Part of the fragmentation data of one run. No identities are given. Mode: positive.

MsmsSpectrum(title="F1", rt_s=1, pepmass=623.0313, mass_to_charge=np.array([269.923, 289.931, 331.944, 351.951, 373.955, 393.963, 395.959, 413.969, 415.965, 455.983, 457.980, 475.991, 477.986, 478.981, 540.004, 541.009, 558.016, 623.032]), rel_int=np.array([5, 5, 12, 8, 4, 22, 5, 13, 10, 17, 6, 20, 34, 5, 84, 11, 28, 100]))

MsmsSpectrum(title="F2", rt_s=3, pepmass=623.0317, mass_to_charge=np.array([289.929, 331.943, 333.939, 351.949, 393.964, 413.970, 415.964, 455.982, 457.981, 475.988, 477.984, 540.003, 541.007, 558.013, 623.031]), rel_int=np.array([5, 8, 4, 5, 17, 11, 12, 13, 6, 17, 33, 88, 10, 24, 100]))

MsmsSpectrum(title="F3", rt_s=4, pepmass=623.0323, mass_to_charge=np.array([269.921, 289.930, 331.942, 333.941, 351.955, 393.964, 413.970, 415.968, 455.982, 457.975, 475.989, 477.984, 540.003, 541.006, 558.014, 623.031]), rel_int=np.array([5, 5, 10, 4, 6, 18, 11, 9, 16, 6, 21, 35, 90, 9, 26, 100]))

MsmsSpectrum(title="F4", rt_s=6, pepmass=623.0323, mass_to_charge=np.array([331.943, 351.950, 393.962, 413.970, 415.966, 455.982, 457.977, 475.988, 477.985, 540.004, 541.005, 558.016, 623.031]), rel_int=np.array([8, 6, 17, 10, 8, 12, 4, 15, 32, 75, 7, 21, 100]))

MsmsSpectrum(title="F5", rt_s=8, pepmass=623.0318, mass_to_charge=np.array([289.930, 331.943, 351.948, 393.964, 413.969, 415.966, 455.982, 457.979, 475.990, 477.984, 540.003, 541.006, 558.014, 623.031]), rel_int=np.array([5, 8, 6, 19, 11, 14, 17, 6, 21, 36, 90, 9, 25, 100]))

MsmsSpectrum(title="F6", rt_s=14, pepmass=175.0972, mass_to_charge=np.array([70.030, 71.015, 95.031, 112.059, 116.042, 118.057, 128.048, 130.070, 158.066, 175.097]), rel_int=np.array([100, 13, 5, 6, 14, 14, 6, 14, 6, 6]))

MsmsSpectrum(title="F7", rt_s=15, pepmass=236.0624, mass_to_charge=np.array([84.014, 86.030, 104.077, 114.026, 116.042, 118.058, 123.052, 130.025, 148.988, 158.005, 182.058]), rel_int=np.array([11, 12, 100, 9, 15, 65, 11, 8, 18, 8, 10]))

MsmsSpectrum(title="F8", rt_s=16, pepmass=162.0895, mass_to_charge=np.array([67.022, 70.028, 84.049, 84.997, 85.032, 100.047, 101.030, 102.062, 103.010, 103.065, 104.013, 160.073, 162.090]), rel_int=np.array([6, 4, 16, 41, 19, 4, 4, 100, 49, 6, 6, 13, 87]))

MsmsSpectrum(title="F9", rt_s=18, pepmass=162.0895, mass_to_charge=np.array([67.021, 70.030, 79.024, 81.040, 84.013, 84.049, 84.996, 85.034, 91.023, 95.017, 98.031, 98.064, 102.061, 103.009, 103.066, 105.015, 123.019, 162.091]), rel_int=np.array([10, 9, 5, 7, 17, 31, 64, 24, 8, 8, 7, 6, 80, 58, 10, 6, 7, 100]))

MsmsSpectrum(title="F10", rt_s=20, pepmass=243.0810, mass_to_charge=np.array([68.014, 73.990, 84.012, 85.016, 102.026, 106.036, 112.022, 114.026, 124.013, 130.023, 134.034, 136.050, 141.023, 153.031, 180.045, 226.053]), rel_int=np.array([9, 4, 100, 3, 4, 4, 8, 10, 4, 15, 6, 5, 5, 11, 19, 6]))

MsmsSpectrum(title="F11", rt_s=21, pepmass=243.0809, mass_to_charge=np.array([68.015, 73.990, 84.012, 85.016, 102.026, 106.036, 112.022, 114.026, 130.023, 134.034, 136.049, 153.031, 180.044, 226.054]), rel_int=np.array([10, 3, 100, 5, 3, 3, 4, 11, 17, 4, 4, 10, 19, 7]))

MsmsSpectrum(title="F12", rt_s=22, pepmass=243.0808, mass_to_charge=np.array([68.015, 73.991, 84.012, 85.015, 102.025, 106.036, 114.027, 130.024, 134.033, 136.051, 153.031, 180.044, 226.053]), rel_int=np.array([7, 3, 100, 5, 4, 4, 11, 18, 5, 4, 12, 18, 5]))

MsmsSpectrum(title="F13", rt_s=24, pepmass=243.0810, mass_to_charge=np.array([68.015, 73.991, 84.012, 85.017, 86.065, 102.027, 113.006, 114.026, 130.024, 131.032, 132.076, 134.034, 153.031, 180.043, 182.098, 200.109, 226.052, 241.139]), rel_int=np.array([5, 4, 100, 5, 16, 4, 4, 12, 20, 3, 7, 8, 11, 20, 3, 7, 5, 11]))

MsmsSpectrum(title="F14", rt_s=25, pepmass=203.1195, mass_to_charge=np.array([69.035, 72.047, 86.065, 87.068, 98.066, 128.082, 130.039, 132.076, 142.097, 144.040, 157.054, 158.093]), rel_int=np.array([8, 6, 100, 5, 10, 4, 6, 4, 5, 6, 4, 17]))

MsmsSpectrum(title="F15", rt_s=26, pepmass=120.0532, mass_to_charge=np.array([77.005, 78.010, 91.023, 92.027, 93.040, 95.019, 102.017, 103.025, 104.028, 105.015, 118.037, 120.054]), rel_int=np.array([56, 3, 49, 4, 4, 23, 14, 100, 19, 42, 13, 18]))

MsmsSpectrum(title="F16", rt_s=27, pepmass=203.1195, mass_to_charge=np.array([84.012, 84.050, 86.064, 87.068, 98.067, 102.024, 116.041, 128.043, 130.039, 132.076, 142.096, 158.094, 159.096]), rel_int=np.array([3, 3, 100, 4, 14, 3, 3, 3, 8, 4, 6, 33, 4]))

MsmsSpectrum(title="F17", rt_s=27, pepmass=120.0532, mass_to_charge=np.array([77.006, 78.009, 91.023, 93.027, 93.038, 95.019, 102.017, 103.025, 104.028, 105.016, 106.019, 118.037, 120.053]), rel_int=np.array([65, 4, 44, 3, 4, 23, 8, 100, 15, 36, 4, 13, 17]))

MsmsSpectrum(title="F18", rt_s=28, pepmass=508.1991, mass_to_charge=np.array([103.025, 120.053, 121.056, 131.023, 149.035, 166.063, 167.067]), rel_int=np.array([3, 100, 9, 4, 5, 82, 10]))

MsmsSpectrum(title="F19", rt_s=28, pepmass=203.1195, mass_to_charge=np.array([69.033, 72.012, 72.047, 84.011, 86.065, 89.039, 97.993, 98.066, 102.026, 116.041, 124.048, 128.077, 130.038, 132.075, 142.060, 142.096, 158.094, 159.097]), rel_int=np.array([5, 3, 7, 9, 100, 4, 3, 24, 5, 4, 5, 7, 7, 13, 9, 4, 66, 9]))

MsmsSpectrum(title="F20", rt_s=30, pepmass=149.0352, mass_to_charge=np.array([77.005, 79.022, 84.012, 84.050, 91.023, 95.018, 102.015, 103.024, 104.031, 105.015]), rel_int=np.array([30, 25, 6, 3, 15, 19, 3, 100, 7, 28]))

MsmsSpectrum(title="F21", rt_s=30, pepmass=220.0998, mass_to_charge=np.array([69.995, 85.033, 86.064, 90.024, 95.019, 96.050, 97.993, 103.024, 112.084, 113.031, 120.052, 124.049, 130.039, 132.018, 142.062, 158.036, 184.075, 202.088]), rel_int=np.array([17, 15, 58, 38, 33, 16, 50, 21, 14, 16, 66, 100, 17, 13, 32, 17, 24, 40]))

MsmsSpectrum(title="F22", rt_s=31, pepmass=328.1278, mass_to_charge=np.array([103.024, 120.053, 121.057, 131.023, 132.055, 144.056, 149.035, 161.046, 162.068, 166.064, 178.065, 246.095, 264.108, 292.105, 310.116]), rel_int=np.array([6, 100, 6, 4, 17, 4, 4, 4, 4, 35, 3, 7, 22, 13, 7]))

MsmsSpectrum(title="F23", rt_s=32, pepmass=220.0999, mass_to_charge=np.array([69.994, 85.033, 86.065, 90.023, 95.019, 96.050, 97.993, 103.024, 113.032, 120.054, 124.048, 130.040, 132.019, 132.076, 142.061, 158.038, 184.076, 202.087]), rel_int=np.array([11, 13, 34, 37, 28, 11, 48, 12, 11, 49, 100, 13, 13, 10, 24, 11, 31, 27]))

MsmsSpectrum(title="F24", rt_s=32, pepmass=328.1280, mass_to_charge=np.array([103.025, 120.053, 121.056, 130.039, 131.023, 132.055, 143.033, 144.055, 149.036, 161.045, 162.068, 166.064, 178.064, 246.096, 264.108, 265.111, 292.104, 310.116]), rel_int=np.array([6, 100, 6, 4, 5, 18, 4, 4, 4, 6, 4, 32, 4, 8, 26, 3, 16, 9]))

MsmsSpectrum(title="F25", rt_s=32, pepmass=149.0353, mass_to_charge=np.array([77.006, 79.021, 84.011, 91.023, 93.040, 95.019, 102.016, 103.025, 104.029, 105.015]), rel_int=np.array([38, 23, 11, 16, 7, 18, 7, 100, 7, 27]))

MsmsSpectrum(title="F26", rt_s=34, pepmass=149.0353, mass_to_charge=np.array([77.005, 79.021, 84.014, 84.049, 91.024, 93.038, 95.018, 102.016, 103.025, 104.029, 105.015, 106.021, 107.020, 121.036]), rel_int=np.array([38, 24, 10, 3, 18, 7, 13, 10, 100, 7, 29, 6, 4, 6]))

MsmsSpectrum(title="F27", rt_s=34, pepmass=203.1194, mass_to_charge=np.array([69.034, 70.029, 72.046, 82.032, 84.012, 84.048, 86.065, 88.006, 98.067, 100.046, 116.042, 128.043, 130.027, 132.075, 142.062, 156.116, 158.093, 159.098]), rel_int=np.array([5, 7, 16, 10, 15, 6, 100, 7, 20, 6, 11, 5, 7, 20, 8, 16, 85, 4]))

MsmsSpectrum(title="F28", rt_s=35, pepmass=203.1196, mass_to_charge=np.array([69.035, 70.031, 72.049, 81.035, 84.012, 86.065, 88.008, 96.015, 98.066, 100.045, 102.025, 116.042, 132.075, 140.083, 142.060, 156.113, 158.094, 159.099]), rel_int=np.array([9, 6, 9, 5, 15, 100, 11, 6, 10, 5, 5, 9, 32, 5, 5, 15, 64, 6]))

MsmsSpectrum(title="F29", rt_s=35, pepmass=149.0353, mass_to_charge=np.array([77.006, 79.022, 80.017, 84.012, 84.050, 91.022, 95.020, 102.018, 103.024, 105.016, 106.019]), rel_int=np.array([22, 7, 4, 20, 12, 17, 32, 11, 100, 30, 5]))

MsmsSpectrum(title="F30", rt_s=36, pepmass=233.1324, mass_to_charge=np.array([69.036, 74.026, 84.011, 84.996, 86.065, 87.067, 98.945, 100.046, 101.044, 103.024, 120.053, 126.064, 132.076, 134.054, 142.097, 158.975, 169.113, 187.123]), rel_int=np.array([9, 26, 4, 7, 100, 5, 13, 25, 4, 9, 55, 4, 15, 4, 5, 8, 4, 6]))

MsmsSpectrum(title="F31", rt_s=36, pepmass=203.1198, mass_to_charge=np.array([69.036, 72.048, 82.033, 84.012, 86.065, 87.070, 88.007, 91.024, 95.054, 98.067, 100.045, 102.024, 116.042, 124.049, 130.022, 132.076, 156.114, 158.094]), rel_int=np.array([7, 16, 4, 7, 100, 5, 8, 6, 4, 13, 14, 5, 6, 6, 8, 27, 15, 55]))

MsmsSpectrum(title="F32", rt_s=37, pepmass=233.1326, mass_to_charge=np.array([69.035, 74.026, 83.017, 84.013, 84.048, 84.996, 86.065, 87.067, 91.023, 98.946, 100.046, 101.042, 103.025, 108.999, 120.054, 132.075, 142.099, 170.979]), rel_int=np.array([6, 41, 3, 6, 4, 7, 100, 5, 4, 9, 27, 4, 15, 4, 63, 26, 8, 5]))

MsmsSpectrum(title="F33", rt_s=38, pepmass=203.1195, mass_to_charge=np.array([69.994, 72.048, 84.012, 86.065, 94.033, 98.066, 100.046, 104.040, 116.044, 121.039, 126.065, 128.115, 130.025, 132.076, 142.062, 156.114, 158.094, 160.061]), rel_int=np.array([7, 17, 12, 100, 6, 8, 18, 6, 8, 6, 5, 6, 6, 44, 6, 27, 43, 6]))

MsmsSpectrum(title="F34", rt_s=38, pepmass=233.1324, mass_to_charge=np.array([69.035, 74.026, 84.012, 84.997, 86.065, 87.070, 98.946, 100.046, 103.025, 120.054, 130.037, 132.076, 142.097, 158.974, 169.115, 172.052, 187.121]), rel_int=np.array([3, 42, 5, 12, 100, 4, 10, 14, 14, 71, 4, 20, 5, 4, 4, 3, 8]))

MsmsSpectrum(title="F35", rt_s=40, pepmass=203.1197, mass_to_charge=np.array([72.047, 81.000, 81.037, 86.065, 95.057, 96.052, 99.020, 100.046, 102.024, 120.053, 124.051, 125.034, 127.973, 132.076, 138.099, 156.115, 158.091, 186.091]), rel_int=np.array([10, 4, 5, 100, 4, 8, 4, 15, 4, 5, 5, 7, 5, 26, 5, 22, 16, 5]))

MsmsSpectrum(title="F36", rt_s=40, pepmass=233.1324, mass_to_charge=np.array([69.036, 74.026, 84.996, 86.065, 98.945, 100.045, 103.024, 120.054, 130.039, 132.075, 134.034, 142.097, 144.056, 161.047, 172.054, 173.058, 175.064, 187.123]), rel_int=np.array([9, 59, 12, 100, 15, 10, 19, 78, 11, 32, 7, 6, 9, 6, 47, 6, 10, 12]))

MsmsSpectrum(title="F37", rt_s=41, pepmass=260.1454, mass_to_charge=np.array([83.029, 84.012, 84.048, 85.016, 86.065, 102.025, 124.972, 127.976, 129.038, 132.076, 136.038, 142.098, 144.040, 162.052, 196.124, 197.109, 242.133, 243.120]), rel_int=np.array([25, 100, 6, 5, 64, 18, 6, 6, 8, 43, 11, 7, 13, 7, 15, 32, 30, 8]))

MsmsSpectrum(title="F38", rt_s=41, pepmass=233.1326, mass_to_charge=np.array([69.037, 74.027, 84.997, 86.064, 87.068, 98.945, 100.045, 103.024, 120.053, 130.038, 132.055, 132.074, 134.034, 144.056, 158.037, 161.048, 172.054, 175.064]), rel_int=np.array([7, 45, 9, 100, 7, 16, 7, 19, 94, 9, 16, 14, 11, 17, 8, 12, 89, 26]))

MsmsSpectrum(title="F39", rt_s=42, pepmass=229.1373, mass_to_charge=np.array([69.036, 70.031, 74.026, 86.064, 98.947, 100.047, 105.042, 113.042, 116.043, 117.047, 132.076, 133.027, 139.100, 141.078, 182.108]), rel_int=np.array([12, 56, 4, 100, 9, 3, 4, 3, 58, 4, 6, 3, 3, 4, 3]))

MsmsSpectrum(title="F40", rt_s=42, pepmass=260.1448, mass_to_charge=np.array([83.029, 84.012, 84.048, 86.065, 101.041, 102.024, 129.038, 132.076, 133.079, 136.036, 143.093, 144.040, 152.083, 162.053, 196.124, 197.109, 242.134, 243.122]), rel_int=np.array([31, 100, 6, 90, 7, 17, 6, 54, 9, 9, 6, 16, 8, 6, 11, 35, 16, 7]))

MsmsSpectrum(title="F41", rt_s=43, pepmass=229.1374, mass_to_charge=np.array([69.035, 70.031, 71.034, 72.047, 84.996, 86.065, 98.946, 100.045, 116.043]), rel_int=np.array([9, 51, 3, 7, 5, 100, 3, 4, 68]))

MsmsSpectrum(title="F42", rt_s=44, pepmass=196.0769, mass_to_charge=np.array([91.023, 103.025, 105.040, 107.020, 108.027, 109.036, 117.030, 118.014, 118.037, 119.045, 121.037, 123.053, 133.038, 135.042, 136.050, 137.034, 150.067, 151.070]), rel_int=np.array([16, 7, 7, 4, 9, 10, 4, 10, 46, 16, 29, 20, 27, 30, 4, 12, 100, 7]))

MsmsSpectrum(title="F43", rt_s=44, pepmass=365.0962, mass_to_charge=np.array([84.011, 86.066, 120.053, 144.057, 146.036, 150.065, 159.071, 170.038, 176.085, 185.077, 186.071, 188.050, 203.033, 229.079, 235.129, 281.135, 311.150, 365.096]), rel_int=np.array([3, 4, 11, 5, 10, 3, 4, 4, 3, 3, 3, 21, 29, 5, 3, 11, 6, 100]))

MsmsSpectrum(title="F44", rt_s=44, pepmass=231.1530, mass_to_charge=np.array([69.035, 70.031, 72.047, 74.027, 84.996, 86.064, 87.068, 98.945, 100.047, 116.043, 132.076, 172.055]), rel_int=np.array([9, 32, 15, 15, 9, 100, 4, 7, 3, 35, 6, 9]))

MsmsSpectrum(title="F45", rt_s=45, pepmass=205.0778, mass_to_charge=np.array([91.023, 115.026, 117.032, 118.037, 119.041, 130.038, 132.054, 142.040, 143.048, 144.056, 146.035, 147.039, 155.036, 159.069, 170.038, 188.050]), rel_int=np.array([9, 17, 10, 97, 7, 14, 28, 23, 41, 43, 100, 6, 4, 15, 18, 15]))

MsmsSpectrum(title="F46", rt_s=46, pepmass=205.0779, mass_to_charge=np.array([91.023, 115.026, 117.031, 118.037, 119.041, 130.038, 132.055, 142.040, 143.048, 144.055, 145.058, 146.035, 147.039, 155.037, 159.068, 170.038, 188.050]), rel_int=np.array([6, 18, 12, 100, 7, 16, 29, 22, 43, 44, 4, 96, 6, 4, 15, 20, 17]))

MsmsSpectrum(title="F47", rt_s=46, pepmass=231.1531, mass_to_charge=np.array([69.036, 70.031, 72.047, 84.996, 86.065, 87.068, 98.945, 116.042, 132.077, 172.054, 175.064]), rel_int=np.array([6, 20, 22, 5, 100, 3, 3, 36, 4, 4, 3]))

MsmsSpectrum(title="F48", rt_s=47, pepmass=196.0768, mass_to_charge=np.array([91.023, 103.024, 105.040, 107.020, 108.028, 109.035, 117.028, 118.014, 118.037, 119.044, 121.037, 123.053, 133.039, 134.037, 135.042, 137.034, 150.067, 151.070]), rel_int=np.array([15, 10, 12, 5, 15, 13, 5, 12, 50, 17, 37, 19, 29, 5, 32, 13, 100, 5]))

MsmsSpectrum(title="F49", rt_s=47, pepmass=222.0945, mass_to_charge=np.array([91.024, 103.025, 105.041, 108.040, 117.030, 117.039, 118.038, 119.045, 120.053, 129.043, 130.039, 143.048, 144.054, 158.073, 159.075, 176.085, 185.060, 186.068]), rel_int=np.array([12, 13, 9, 17, 8, 9, 24, 76, 33, 10, 10, 25, 6, 100, 13, 80, 17, 21]))

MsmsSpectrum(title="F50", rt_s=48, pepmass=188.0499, mass_to_charge=np.array([91.023, 115.026, 116.031, 117.030, 118.037, 119.040, 142.040, 143.048, 144.055, 146.035, 155.035, 170.038]), rel_int=np.array([20, 39, 6, 17, 100, 8, 23, 76, 24, 31, 6, 12]))

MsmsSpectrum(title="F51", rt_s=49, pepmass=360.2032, mass_to_charge=np.array([72.047, 84.013, 84.996, 86.065, 110.042, 116.043, 127.010, 130.022, 144.041, 145.024, 146.036, 148.036, 185.144, 188.050, 213.141, 247.112, 255.100, 314.177]), rel_int=np.array([32, 14, 25, 100, 10, 9, 36, 10, 11, 29, 18, 33, 80, 32, 16, 32, 18, 10]))

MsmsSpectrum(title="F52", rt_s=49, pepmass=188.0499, mass_to_charge=np.array([91.023, 115.026, 116.031, 117.030, 118.037, 119.041, 142.040, 143.048, 144.055, 146.035, 155.036, 170.038]), rel_int=np.array([26, 39, 8, 20, 100, 7, 26, 73, 23, 28, 5, 11]))

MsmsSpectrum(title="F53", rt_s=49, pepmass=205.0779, mass_to_charge=np.array([91.023, 115.026, 117.031, 118.037, 119.040, 130.039, 132.054, 142.040, 143.048, 144.056, 146.035, 147.039, 155.036, 159.069, 170.038, 188.049]), rel_int=np.array([7, 16, 12, 100, 7, 17, 26, 23, 43, 45, 95, 7, 4, 15, 19, 13]))

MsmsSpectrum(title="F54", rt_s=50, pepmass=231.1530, mass_to_charge=np.array([69.035, 70.031, 72.047, 86.065, 87.067, 116.042, 132.076, 172.054]), rel_int=np.array([6, 32, 19, 100, 6, 56, 4, 4]))

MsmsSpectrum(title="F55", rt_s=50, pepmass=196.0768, mass_to_charge=np.array([91.023, 103.024, 105.041, 107.020, 108.028, 109.036, 117.029, 118.014, 118.037, 119.045, 121.037, 123.053, 133.039, 134.040, 135.042, 137.034, 150.067, 151.071]), rel_int=np.array([14, 6, 8, 3, 11, 11, 5, 7, 48, 19, 33, 17, 27, 5, 27, 10, 100, 6]))

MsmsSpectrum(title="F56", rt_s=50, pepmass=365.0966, mass_to_charge=np.array([120.053, 130.041, 144.054, 146.036, 150.067, 156.057, 159.069, 162.057, 170.039, 184.989, 188.050, 189.054, 203.033, 205.047, 205.077, 229.078, 281.136, 365.095]), rel_int=np.array([16, 6, 6, 22, 5, 5, 7, 5, 5, 5, 58, 7, 34, 5, 6, 7, 9, 100]))

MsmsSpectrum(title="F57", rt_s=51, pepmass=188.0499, mass_to_charge=np.array([91.023, 115.026, 116.031, 117.030, 118.037, 119.041, 142.040, 143.048, 144.055, 146.035, 155.037, 170.037]), rel_int=np.array([26, 37, 6, 18, 100, 7, 22, 69, 24, 31, 5, 9]))

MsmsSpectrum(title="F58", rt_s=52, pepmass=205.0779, mass_to_charge=np.array([91.023, 115.026, 117.031, 118.037, 119.041, 130.038, 132.055, 142.040, 143.048, 144.056, 146.035, 147.038, 155.037, 159.068, 170.037, 188.050]), rel_int=np.array([8, 16, 11, 100, 6, 16, 29, 21, 40, 41, 88, 5, 4, 14, 18, 12]))

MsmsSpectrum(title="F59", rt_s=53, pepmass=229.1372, mass_to_charge=np.array([69.035, 70.031, 72.047, 86.064, 116.043, 132.077]), rel_int=np.array([7, 51, 23, 87, 100, 3]))

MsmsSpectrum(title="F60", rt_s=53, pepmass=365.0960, mass_to_charge=np.array([86.065, 110.043, 120.053, 130.042, 132.054, 144.055, 146.035, 150.067, 156.056, 164.085, 183.070, 188.050, 189.052, 200.107, 203.032, 229.078, 332.100, 365.095]), rel_int=np.array([6, 4, 13, 6, 6, 13, 29, 8, 12, 6, 4, 61, 6, 9, 32, 11, 6, 100]))

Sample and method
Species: Clitocybe salmonilamella
Acquired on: impact HD
Setting: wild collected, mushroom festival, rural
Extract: methanol
Material: mushroom fruiting body tissue
Project: Mount Pisgah Mushrooms 2019 Samples
MassIVE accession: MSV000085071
